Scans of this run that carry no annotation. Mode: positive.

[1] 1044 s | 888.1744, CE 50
110.0712; 100
358.7416; 28
120.0815; 27
500.1904; 26

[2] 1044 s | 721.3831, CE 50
721.3882; 100
535.2040; 56
600.2941; 56

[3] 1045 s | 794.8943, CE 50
697.9979; 100
555.8568; 96
86.8738; 94
100.1235; 92
596.6317; 92
620.8860; 91
186.1529; 91
89.0089; 90
239.1970; 83
227.1617; 82
637.2443; 81
153.9892; 81
715.6748; 81
134.9369; 81
528.0823; 81
746.3920; 80
568.9752; 78
518.1294; 77
674.1689; 77
197.8444; 77
184.0961; 76
89.8620; 75
636.5335; 73
261.2732; 72
526.1681; 72
97.9011; 71
91.8621; 70
108.1204; 65

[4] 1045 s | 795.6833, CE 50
110.0711; 100
84.0807; 59
120.0806; 54
590.7852; 42
123.8559; 33
129.1040; 32

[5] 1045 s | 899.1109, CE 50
4574.5054; 100
5874.4243; 97
916.4698; 88
1126.3331; 83
1133.8331; 80

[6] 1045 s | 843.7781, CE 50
654.3592; 100
767.4319; 83

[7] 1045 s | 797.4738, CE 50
654.3583; 100
767.4515; 93
467.1922; 82
553.3044; 78
543.3083; 56
637.3257; 54
425.2050; 44
536.3104; 40
521.2640; 38

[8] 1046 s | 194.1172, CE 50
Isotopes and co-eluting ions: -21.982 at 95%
135.0442; 100
194.1176; 47
58.0651; 27
107.0492; 21
191.9062; 13

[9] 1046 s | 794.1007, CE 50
110.0714; 100
99.6448; 73
491.1963; 69
453.6337; 67
87.2194; 66

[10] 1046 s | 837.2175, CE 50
110.0714; 100
228.4253; 43
189.3851; 36
357.6450; 29
585.1581; 28
441.8303; 27
203.5328; 27
127.2269; 25

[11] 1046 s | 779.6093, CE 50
498.1156; 100

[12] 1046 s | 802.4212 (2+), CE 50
558.4388; 100
211.7990; 89

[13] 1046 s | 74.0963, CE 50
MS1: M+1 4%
74.0963; 100
46.0650; 11

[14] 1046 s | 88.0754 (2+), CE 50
88.0756; 100
70.0651; 43
43.0179; 21
152.2158; 6
79.6553; 5

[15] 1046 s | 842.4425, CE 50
767.4408; 100
435.0509; 97

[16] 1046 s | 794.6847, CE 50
320.6565; 100
145.2220; 89
93.1577; 88

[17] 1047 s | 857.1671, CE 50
503.4313; 100

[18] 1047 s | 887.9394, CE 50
573.1287; 100
479.8762; 96

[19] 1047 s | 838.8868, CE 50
110.0714; 100
120.0807; 38
289.0251; 32
467.2979; 30
833.8800; 30

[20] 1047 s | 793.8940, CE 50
194.9157; 100
139.0333; 90
114.8612; 88
140.1756; 83

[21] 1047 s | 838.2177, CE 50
110.0717; 100
570.7959; 55
125.9296; 47
213.1187; 43
188.1981; 40

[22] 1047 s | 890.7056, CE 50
654.3552; 100
767.4462; 94
866.5124; 50
553.3078; 47
749.4440; 31
820.4785; 30
538.2255; 27
768.4459; 26
400.1625; 25
655.3615; 24
760.4165; 23
497.2122; 22
546.2582; 22
693.3754; 22
831.4764; 20
839.4416; 20
536.2782; 19
828.4606; 19
726.4017; 19
835.4455; 18
829.4273; 18
831.1497; 17
563.3010; 17
621.3469; 17
637.3242; 16
714.3589; 16
524.2365; 16
412.2226; 16

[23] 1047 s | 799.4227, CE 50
795.2248; 100

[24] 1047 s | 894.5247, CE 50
725.8752; 100
459.5724; 77

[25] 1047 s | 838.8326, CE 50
110.0714; 100
120.0810; 28
685.0977; 27
567.1376; 24

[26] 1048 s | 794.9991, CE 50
624.9602; 100
372.4078; 89
462.6035; 85
669.6162; 85

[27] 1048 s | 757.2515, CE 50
654.3521; 100
453.0389; 79
536.3654; 72

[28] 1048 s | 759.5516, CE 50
599.4863; 100

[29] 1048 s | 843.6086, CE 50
767.4506; 100
406.4153; 93
540.8391; 90
804.4391; 89

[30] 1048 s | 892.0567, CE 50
563.8107; 100
596.7197; 99

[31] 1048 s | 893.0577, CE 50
1696.6736; 100
910.9863; 91
2126.8577; 90
1012.5798; 85
1433.2740; 84
1153.6851; 82

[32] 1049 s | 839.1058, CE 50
110.0715; 100
120.0807; 37
228.4089; 33
90.3563; 33
175.4052; 32
121.8452; 30
229.7175; 29

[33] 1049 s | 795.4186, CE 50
139.8293; 100
503.8279; 99
132.1420; 98
262.1966; 94
131.0041; 92

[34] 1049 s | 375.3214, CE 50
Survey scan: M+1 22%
228.4108; 100
183.1329; 100
55.2711; 99
293.8865; 99
62.6354; 97
173.7004; 94
60.8865; 92
170.7760; 89

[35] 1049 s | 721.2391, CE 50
438.6461; 100
543.3387; 86

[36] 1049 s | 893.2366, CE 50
463.5924; 100

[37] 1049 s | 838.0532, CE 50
386.0872; 100
549.5602; 95
471.4828; 88

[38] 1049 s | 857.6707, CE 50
812.1561; 100

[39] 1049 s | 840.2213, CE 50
110.0713; 100
129.1022; 52
120.0812; 37
204.5029; 25

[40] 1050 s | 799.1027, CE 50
405.5261; 100

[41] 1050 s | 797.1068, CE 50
797.1937; 100
1054.6030; 70
1122.2825; 65
1298.3699; 59
1055.5934; 56
1082.2228; 54
1412.9486; 52
963.8792; 51
808.8558; 49

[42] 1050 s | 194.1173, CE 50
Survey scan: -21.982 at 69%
135.0440; 100
194.1172; 47
58.0650; 28
107.0492; 26
190.2362; 10

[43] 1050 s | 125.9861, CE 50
108.0446; 100
74.9566; 60
93.8600; 56

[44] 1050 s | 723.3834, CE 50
110.0713; 100
84.0805; 76
595.9099; 43
627.3964; 41

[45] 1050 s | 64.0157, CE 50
61.1797; 100
45.7539; 99

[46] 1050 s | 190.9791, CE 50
105.9633; 100
71.1250; 63
170.3198; 63
56.3757; 62
113.4929; 59
64.7854; 58
94.3012; 58
44.9821; 55
44.3469; 53

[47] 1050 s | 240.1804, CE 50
228.4327; 100
53.5403; 85
128.7153; 76
89.6082; 67
110.9767; 66
151.3296; 59
160.4357; 58

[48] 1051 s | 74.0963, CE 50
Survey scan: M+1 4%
74.0964; 100
46.0651; 11

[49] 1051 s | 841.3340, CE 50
654.3677; 100
767.4476; 97
838.1135; 71
524.2441; 58
467.1861; 54

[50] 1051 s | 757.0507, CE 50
603.5521; 100
553.3104; 91
545.7695; 87
412.9633; 82
576.6475; 82
439.5689; 82
513.2240; 80
643.5145; 79
466.4868; 79
426.1723; 74
705.5618; 73
612.5989; 73
633.7865; 72

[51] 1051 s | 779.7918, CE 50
773.6806; 100
650.7197; 91

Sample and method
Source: Homo sapiens (uninfected)
MS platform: Thermo Orbitrap Exploris 240
Time: 8 h
Dose: 41 µM
Material: red blood cells
Health: uninfected
Sample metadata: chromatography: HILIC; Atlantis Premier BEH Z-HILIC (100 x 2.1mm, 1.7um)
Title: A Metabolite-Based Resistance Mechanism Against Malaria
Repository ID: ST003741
